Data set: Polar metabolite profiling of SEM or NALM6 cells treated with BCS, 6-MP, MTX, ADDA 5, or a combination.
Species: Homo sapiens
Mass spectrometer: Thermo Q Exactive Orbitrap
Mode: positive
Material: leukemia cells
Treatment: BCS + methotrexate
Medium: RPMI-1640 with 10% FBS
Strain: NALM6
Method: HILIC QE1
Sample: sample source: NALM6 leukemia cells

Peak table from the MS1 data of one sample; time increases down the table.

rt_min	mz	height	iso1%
8.89	202.180	1.1e5	-
8.89	369.038	1.1e5	-
8.89	416.083	1.1e5	-
8.89	270.044	1.1e5	-
8.89	354.227	1.1e5	-
8.89	338.156	1.0e5	-
8.89	410.374	9.4e4	-
8.89	312.125	9.4e4	-
8.89	150.127	9.3e4	-
8.89	172.141	9.1e4	-
8.89	160.097	9.0e4	-
8.89	188.103	8.9e4	-
8.89	428.384	8.8e4	-
8.89	312.092	8.6e4	-
8.89	90.091	7.8e4	-
8.89	87.055	7.3e4	-
8.89	176.082	7.2e4	-
8.92	124.090	6.5e5	-
8.92	337.040	2.3e5	-
8.92	248.124	1.3e5	-
8.92	85.076	1.1e5	-
8.92	128.070	9.7e4	-
8.92	169.060	8.5e4	-
8.92	195.135	8.0e4	-
8.95	260.052	5.4e5	-
8.95	335.058	9.9e4	-
8.95	74.023	9.8e4	-
8.95	192.067	8.4e4	-
8.97	166.077	3.8e5	-
8.97	384.093	2.1e5	-
9.00	124.050	2.8e5	-
9.00	124.096	2.2e5	-
9.00	282.034	1.1e5	-
9.00	237.163	1.1e5	-
9.00	166.085	1.1e5	-
9.03	166.080	3.5e5	-
9.03	276.118	2.1e5	-
9.03	166.014	2.1e5	-
9.03	72.044	1.7e5	-
9.03	124.098	1.5e5	-
